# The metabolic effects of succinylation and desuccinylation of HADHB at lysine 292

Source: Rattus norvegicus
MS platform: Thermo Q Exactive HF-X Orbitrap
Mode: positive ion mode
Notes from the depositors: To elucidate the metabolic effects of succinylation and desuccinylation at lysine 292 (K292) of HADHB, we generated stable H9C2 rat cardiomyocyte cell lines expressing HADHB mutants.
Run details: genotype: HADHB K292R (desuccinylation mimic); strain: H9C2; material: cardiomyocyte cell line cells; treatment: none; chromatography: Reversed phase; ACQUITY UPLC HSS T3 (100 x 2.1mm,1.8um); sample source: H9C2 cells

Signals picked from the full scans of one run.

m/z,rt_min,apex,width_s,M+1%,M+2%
748.0474,2.39,1.2e6,3,-,-
324.2152,2.39,9.9e5,4,-,-
228.6626,2.39,9.1e5,3,-,-
139.9825,2.39,8.5e5,22,-,-
676.3331,2.40,4.2e6,4,-,-
293.1828,2.40,4.2e6,6,46,-
651.0737,2.40,3.9e6,5,45,-
494.7138,2.40,3.2e6,4,45,-
353.1997,2.40,1.3e6,4,-,-
281.1137,2.40,1.2e6,6,-,-
206.9916,2.40,1.1e6,95,-,-
405.0095,2.40,8.8e5,17,-,-
261.1439,2.42,5.2e6,13,-,-
513.9377,2.42,4.2e6,4,75,-
650.8228,2.42,3.1e6,3,117,-
676.0869,2.42,2.6e6,6,129,-
271.1570,2.42,1.9e6,4,44,-
284.6489,2.42,1.8e6,5,-,-
676.8323,2.42,1.6e6,4,-,-
590.9076,2.42,1.3e6,7,-,-
253.9504,2.42,7.9e5,22,-,-
350.2118,2.43,2.7e6,5,33,-
590.5075,2.43,2.6e6,9,-,-
266.8415,2.43,2.2e6,4,-,-
381.5262,2.43,1.6e6,4,-,-
362.6893,2.43,1.5e6,4,-,-
497.7797,2.43,9.4e5,4,-,-
181.1222,2.43,8.9e5,27,-,-
227.1758,2.43,8.4e5,4,-,-
333.5468,2.44,1.7e6,4,-,-
112.5195,2.44,1.2e6,16,-,-
173.9847,2.44,1.1e6,6,-,-
99.5317,2.44,9.5e5,24,-,-
526.4757,2.44,9.2e5,4,-,-
83.0499,2.44,7.6e5,32,-,-
219.0801,2.45,3.9e6,6,-,-
901.3923,2.45,3.7e6,6,46,-
376.8808,2.45,1.8e6,4,72,-
307.6982,2.45,1.7e6,6,-,-
423.7295,2.45,1.6e6,5,-,-
451.1990,2.45,1.4e6,7,62,-
379.2077,2.45,1.4e6,6,-,-
330.0090,2.45,8.9e5,23,-,-
286.1780,2.45,7.9e5,4,-,-
260.1518,2.47,3.8e6,5,-,-
590.3074,2.47,2.2e6,7,-,-
590.7109,2.47,2.1e6,7,-,-
395.2077,2.47,1.9e6,4,46,-
492.2598,2.47,1.6e6,7,54,-
370.2315,2.47,1.2e6,6,-,-
197.1281,2.47,1.1e6,7,-,-
184.0428,2.47,1.1e6,5,-,-
508.2072,2.47,9.1e5,4,-,-
363.2165,2.47,8.6e5,4,-,-
222.1123,2.47,8.2e5,13,-,-
244.1536,2.47,8.1e5,4,-,-
120.9664,2.47,7.8e5,14,-,-
221.1277,2.48,4.0e6,4,37,-
571.3029,2.48,3.7e6,5,61,-
221.5766,2.48,3.1e6,8,27,-
241.1725,2.48,2.3e6,5,-,-
209.4833,2.48,1.0e6,7,-,-
789.4077,2.48,9.3e5,4,-,-
498.2694,2.48,9.2e5,5,-,-
327.1477,2.48,9.0e5,4,-,-
295.0944,2.49,3.0e6,7,-,-
442.1465,2.49,2.9e6,5,24,-
336.6991,2.49,1.5e6,4,-,-
602.8189,2.49,8.5e5,3,-,-
288.1636,2.50,7.7e6,5,34,-
217.1541,2.50,3.0e6,6,-,-
309.9252,2.50,1.6e6,5,-,-
267.1347,2.50,1.6e6,5,-,-
275.1592,2.50,1.3e6,7,-,-
354.4592,2.50,9.8e5,8,-,-
231.1209,2.50,7.9e5,3,-,-
255.0902,2.52,2.7e6,7,25,-
295.1725,2.52,2.2e6,5,39,-
313.7216,2.52,1.1e6,6,-,-
310.1767,2.52,1.1e6,9,-,-
367.1981,2.52,1.0e6,4,-,-
135.1018,2.52,8.3e5,3,-,-
168.0655,2.52,8.2e5,8,-,-
291.1462,2.53,2.8e6,5,32,-
368.8655,2.53,1.7e6,5,83,-
338.2178,2.53,1.3e6,5,67,-
498.7618,2.53,1.0e6,5,-,-
365.2089,2.54,2.0e6,5,-,-
237.1230,2.54,1.9e6,5,-,-
299.7000,2.54,1.7e6,7,-,-
192.0509,2.54,9.0e5,7,-,-
337.6896,2.54,7.4e5,5,-,-
275.8093,2.55,8.9e5,15,-,-
101.0967,2.55,8.3e5,11,-,-
239.0900,2.55,8.0e5,17,-,-
154.0864,2.55,7.9e5,11,-,-
160.0968,2.55,7.8e5,10,-,-
314.7052,2.57,3.4e6,6,39,-
411.2269,2.57,3.2e6,5,68,-
407.2284,2.57,3.1e6,5,30,-
143.1070,2.57,2.5e6,16,-,-
295.1294,2.57,1.2e6,7,-,-
615.9223,2.57,1.0e6,5,-,-
614.0154,2.57,9.3e5,6,-,-
390.2240,2.57,8.6e5,3,-,-
498.2821,2.57,8.1e5,5,-,-
330.8412,2.58,2.5e6,4,32,-
372.2194,2.58,1.3e6,4,-,-
260.4857,2.58,1.2e6,5,-,-
518.6083,2.58,8.8e5,4,-,-
336.2079,2.58,8.1e5,4,-,-
279.6842,2.58,8.0e5,5,-,-
373.9645,2.59,4.0e6,5,43,-
129.0547,2.59,2.8e6,12,-,-
497.2643,2.59,1.9e6,4,-,-
491.2521,2.59,1.2e6,4,90,-
348.0701,2.59,1.1e6,14,-,-
434.2248,2.59,1.1e6,5,-,-
226.1191,2.59,8.4e5,3,-,-
662.6829,2.59,7.4e5,3,82,-
374.2152,2.60,2.8e6,4,-,-
497.5138,2.60,1.7e6,5,-,-
201.1103,2.60,9.7e5,10,-,-
206.1182,2.60,8.7e5,4,-,-
286.4228,2.60,8.5e5,6,-,-
155.9933,2.60,7.5e5,12,-,-
175.0340,2.62,4.1e6,17,-,-
510.2491,2.62,2.5e6,5,-,-
510.0515,2.62,2.0e6,6,-,-
510.4478,2.62,1.7e6,5,-,-
362.2229,2.62,1.6e6,6,73,-
504.7870,2.62,1.2e6,5,-,-
390.1706,2.62,1.2e6,6,-,-
126.0333,2.62,9.2e5,16,-,-
377.2113,2.62,8.6e5,5,-,-
268.9979,2.62,7.8e5,20,-,-
283.1751,2.63,9.6e6,5,13,-
513.7879,2.63,2.3e6,5,26,-
410.4809,2.63,1.8e6,5,-,-
237.1298,2.63,1.7e6,4,-,-
321.1308,2.63,1.5e6,5,-,-
267.0431,2.63,1.5e6,10,-,-
121.0649,2.63,1.3e6,28,-,-
478.2677,2.63,1.2e6,4,-,-
379.5250,2.63,1.1e6,4,-,-
259.1291,2.63,1.0e6,3,-,-
277.4974,2.63,1.0e6,6,-,-
136.9403,2.63,8.8e5,19,-,-
546.9743,2.63,8.3e5,4,-,-
103.0547,2.63,8.1e5,11,-,-
112.8959,2.63,7.8e5,23,-,-
120.0809,2.64,8.9e6,7,9,-
410.7310,2.64,1.8e6,4,-,-
406.1969,2.64,1.5e6,5,-,-
428.7463,2.64,1.4e6,3,-,-
609.3064,2.64,1.3e6,4,-,-
611.1828,2.64,9.9e5,23,-,-
664.3342,2.64,8.5e5,4,-,-
226.0972,2.64,8.5e5,15,-,-
328.0107,2.64,7.5e5,19,-,-
487.7659,2.65,2.0e6,5,64,-
402.7330,2.65,1.7e6,5,75,-
281.8417,2.65,1.6e6,5,63,-
412.2312,2.65,1.2e6,5,-,-
201.1478,2.65,1.0e6,4,-,-
400.1236,2.65,9.4e5,10,-,-
268.8253,2.67,3.9e6,5,36,-
568.3237,2.67,2.6e6,5,47,-
547.9444,2.67,2.3e6,4,68,-
409.2307,2.67,1.5e6,5,-,-
436.1453,2.67,1.5e6,8,-,-
284.8299,2.67,1.4e6,4,-,-
112.5196,2.67,8.7e5,5,-,-
156.1385,2.67,8.4e5,21,-,-
116.5245,2.67,8.0e5,8,-,-
579.2964,2.68,3.5e6,4,32,-
231.6386,2.68,2.7e6,5,-,-
760.3901,2.68,2.2e6,5,109,-
409.4779,2.68,1.0e6,4,-,-
246.1703,2.69,9.2e6,8,14,-
448.2572,2.69,3.1e6,6,-,-
153.1387,2.69,3.0e6,5,-,-
181.0839,2.69,2.8e6,7,-,-
361.2130,2.69,1.5e6,5,53,-
376.3951,2.69,1.4e6,4,-,-
623.1896,2.69,1.3e6,6,-,-
135.1171,2.69,1.0e6,19,-,-
279.4948,2.69,9.7e5,5,-,-
111.5412,2.69,8.5e5,9,-,-
151.0756,2.69,7.6e5,20,-,-
84.0812,2.70,9.1e6,33,-,-
141.0913,2.70,5.1e6,10,-,-
297.0831,2.70,4.2e6,6,-,-
469.9926,2.70,4.0e6,5,33,-
376.1939,2.70,3.1e6,3,-,-
375.9948,2.70,2.2e6,5,-,-
261.6407,2.70,1.7e6,7,-,-
464.2505,2.70,1.2e6,5,-,-
318.2013,2.70,9.5e5,5,-,-
251.0470,2.70,9.5e5,29,-,-
314.9331,2.70,8.8e5,5,-,-
431.6283,2.70,7.7e5,5,-,-
417.5479,2.70,7.4e5,9,-,-
469.7426,2.72,4.3e6,5,64,-
333.6681,2.72,3.0e6,7,45,-
343.2165,2.72,2.1e6,6,36,-
508.2932,2.72,1.4e6,5,91,-
346.1971,2.72,8.2e5,6,-,-
221.1225,2.73,2.7e6,6,-,-
302.2076,2.73,8.4e5,10,-,-
187.0647,2.73,8.3e5,21,-,-
284.8156,2.74,2.8e6,5,52,-
279.1851,2.74,2.3e6,7,31,-
456.8443,2.74,2.1e6,6,-,-
477.0559,2.74,2.0e6,5,-,-
456.6453,2.74,2.0e6,5,-,-
457.0452,2.74,1.9e6,6,-,-
148.1060,2.74,1.4e6,4,-,-
623.4416,2.74,1.4e6,9,-,-
457.2433,2.74,1.2e6,6,-,-
227.1443,2.74,1.1e6,5,-,-
427.2576,2.74,1.1e6,11,-,-
141.9835,2.74,7.8e5,26,-,-
325.6693,2.75,2.8e6,6,26,-
476.8553,2.75,1.9e6,4,-,-
502.8635,2.75,1.9e6,4,-,-
439.2413,2.75,1.4e6,4,82,-
437.2436,2.75,1.3e6,5,-,-
397.7124,2.75,1.2e6,4,-,-
548.8855,2.75,1.1e6,5,-,-
667.0907,2.75,1.1e6,4,-,-
351.1668,2.75,1.0e6,6,-,-
503.0628,2.75,9.8e5,4,-,-
341.6068,2.77,9.6e6,9,-,-
426.7557,2.77,5.6e6,6,-,-
341.8068,2.77,5.1e6,8,-,-
773.3344,2.77,3.0e6,7,40,-
327.1764,2.77,2.3e6,5,50,-
548.6872,2.77,1.4e6,5,-,-
502.6638,2.77,1.2e6,4,-,-
994.1048,2.77,1.1e6,5,-,-
295.1733,2.77,9.2e5,4,-,-
457.4058,2.77,8.1e5,3,-,-
174.1128,2.77,7.8e5,9,-,-
426.5053,2.78,5.2e6,7,44,-
127.0869,2.78,2.2e6,7,-,-
388.2296,2.78,1.8e6,8,-,-
499.2683,2.78,1.8e6,4,-,-
499.0173,2.78,1.8e6,7,52,-
387.9804,2.78,1.7e6,14,-,-
83.0634,2.78,1.1e6,4,-,-
544.2992,2.78,1.0e6,5,-,-
551.2843,2.78,1.0e6,10,-,-
568.6718,2.78,1.0e6,8,-,-
307.1430,2.79,2.8e6,5,53,-
342.0072,2.79,1.9e6,11,-,-
619.4409,2.79,1.7e6,7,-,-
689.3569,2.79,1.7e6,4,-,-
552.9553,2.79,1.6e6,8,-,-
641.5722,2.79,1.4e6,3,-,-
415.4841,2.79,1.2e6,4,-,-
415.7351,2.79,1.1e6,5,-,-
619.8213,2.79,1.1e6,5,-,-
369.1894,2.79,1.1e6,5,85,-
424.1205,2.79,8.9e5,5,-,-
129.1024,2.80,8.1e6,7,-,-
552.6197,2.80,8.0e6,8,-,-
622.0712,2.80,7.1e6,10,-,-
828.5942,2.80,6.2e6,8,-,-
552.1740,2.80,3.4e6,11,-,-
421.5568,2.80,1.5e6,8,-,-
486.2939,2.80,1.5e6,5,-,-
615.9382,2.80,1.3e6,6,-,-
993.2988,2.80,1.3e6,7,-,-
614.3171,2.80,1.2e6,5,-,-
118.0470,2.80,1.0e6,21,-,-
380.2044,2.80,1.0e6,5,-,-
310.1135,2.80,1.0e6,90,-,-
155.3258,2.80,8.3e5,7,-,-
827.7526,2.82,4.7e6,9,-,-
552.8415,2.82,3.2e6,7,-,-
275.1419,2.82,2.7e6,6,-,-
512.9628,2.82,2.6e6,5,105,-
156.1018,2.82,1.8e6,8,-,-
612.4384,2.82,1.6e6,10,-,-
290.4860,2.82,1.6e6,5,-,-
78.8642,2.82,9.4e5,12,-,-
158.0965,2.82,9.4e5,14,-,-
703.9327,2.82,8.5e5,8,-,-
391.2135,2.82,8.5e5,5,-,-
78.8987,2.82,7.6e5,7,-,-
320.7232,2.83,8.6e6,5,31,-
327.2014,2.83,7.5e6,6,17,-
349.1828,2.83,4.1e6,6,-,-
619.5676,2.83,3.0e6,5,-,-
610.1865,2.83,1.8e6,81,-,-
993.7014,2.83,1.7e6,7,-,-
78.8801,2.83,1.3e6,12,-,-
248.1811,2.83,1.2e6,5,-,-
694.7801,2.83,1.2e6,7,-,-
695.2128,2.83,1.1e6,5,-,-
201.1232,2.83,1.1e6,5,-,-
78.9119,2.83,1.1e6,11,-,-
125.6177,2.83,1.1e6,7,-,-
223.1058,2.83,9.1e5,3,-,-
80.0500,2.84,9.4e6,37,-,-
710.6458,2.84,7.4e6,7,-,-
552.2859,2.84,6.8e6,11,-,-
302.4725,2.84,5.9e6,7,46,-
552.7305,2.84,5.2e6,11,-,-
619.3178,2.84,2.6e6,9,-,-
695.0686,2.84,2.3e6,8,-,-
365.1563,2.84,1.8e6,6,-,-
612.1895,2.84,1.7e6,8,-,-
615.8153,2.84,1.6e6,16,-,-
336.8583,2.84,1.6e6,5,-,-
78.8960,2.84,1.2e6,11,-,-
495.7662,2.84,1.1e6,5,94,-
328.0110,2.84,7.6e5,3,-,-
78.9279,2.84,7.4e5,6,-,-
393.4729,2.86,3.1e6,6,43,-
417.4922,2.86,2.4e6,6,-,-
417.7387,2.86,2.3e6,3,44,-
993.5008,2.86,2.1e6,8,-,-
556.3206,2.86,1.8e6,5,-,-
384.5590,2.86,1.7e6,5,-,-
303.1391,2.86,1.6e6,5,-,-
618.9442,2.86,1.6e6,12,-,-
695.2228,2.86,1.5e6,5,-,-
524.2973,2.86,1.2e6,5,-,-
163.1247,2.86,7.4e5,9,-,-
406.1632,2.87,9.1e6,12,21,-
297.1591,2.87,8.4e6,6,40,-
827.9185,2.87,8.0e6,10,97,-
425.7347,2.87,7.8e6,5,27,-
383.8887,2.87,6.1e6,6,69,-
393.7239,2.87,3.4e6,6,-,-
619.1954,2.87,3.2e6,12,-,-
506.7716,2.87,3.0e6,4,-,-
336.2254,2.87,2.0e6,7,-,-
623.3199,2.87,1.9e6,8,-,-
263.1404,2.87,1.3e6,14,-,-
419.3161,2.87,1.1e6,104,-,-
197.0789,2.87,9.8e5,8,-,-
201.0886,2.87,9.1e5,51,-,-
160.1333,2.87,8.6e5,6,-,-
425.4815,2.88,8.3e6,6,53,-
566.9724,2.88,3.4e6,7,115,-
387.7287,2.88,3.2e6,8,-,-
245.1863,2.88,2.9e6,6,-,-
619.0715,2.88,2.5e6,11,-,-
587.7359,2.88,2.4e6,9,-,-
360.8605,2.88,1.9e6,4,-,-
614.1865,2.88,1.8e6,8,-,-
360.5266,2.88,1.7e6,8,-,-
703.5019,2.88,1.3e6,7,-,-
236.9568,2.88,1.2e6,57,-,-
220.1180,2.88,1.2e6,15,-,-
617.6899,2.88,1.1e6,7,-,-
765.3979,2.88,1.0e6,8,-,-
717.7061,2.89,5.3e6,5,130,-
506.5202,2.89,4.0e6,5,-,-
754.4134,2.89,4.0e6,5,-,-
828.7597,2.89,3.6e6,9,-,-
140.0736,2.89,3.1e6,5,-,-
387.4783,2.89,3.0e6,8,-,-
190.0893,2.89,2.7e6,6,-,-
778.0659,2.89,2.7e6,7,89,-
777.7415,2.89,2.4e6,4,-,-
694.9289,2.89,2.1e6,13,-,-
138.0662,2.89,2.0e6,4,-,-
163.1411,2.89,8.3e5,6,-,-
115.0392,2.89,7.6e5,17,-,-
506.2712,2.91,4.3e6,5,-,-
587.4523,2.91,3.8e6,6,-,-
587.3076,2.91,3.0e6,9,-,-
180.0657,2.91,2.1e6,11,-,-
386.2345,2.91,1.9e6,5,-,-
415.2670,2.91,1.9e6,5,-,-
587.1620,2.91,1.9e6,5,-,-
427.6250,2.91,1.7e6,4,-,-
125.0600,2.91,1.2e6,20,-,-
316.8395,2.91,9.8e5,4,-,-
302.1458,2.91,7.9e5,4,-,-
107.8042,2.91,7.8e5,3,-,-
754.1582,2.92,4.1e6,7,55,-
354.1453,2.92,3.4e6,7,19,-
183.1014,2.92,2.2e6,11,-,-
470.2962,2.92,2.1e6,7,-,-
245.1363,2.92,1.2e6,7,-,-
124.0758,2.92,1.0e6,29,-,-
95.0608,2.92,8.0e5,37,-,-
223.0950,2.92,8.0e5,7,-,-
379.2243,2.93,6.5e6,7,43,-
138.0914,2.93,5.0e6,5,-,-
620.9348,2.93,2.6e6,29,-,-
753.9027,2.93,2.5e6,10,-,-
587.8811,2.93,1.3e6,7,-,-
103.0588,2.93,8.6e5,73,-,-
105.0703,2.93,7.8e5,12,-,-
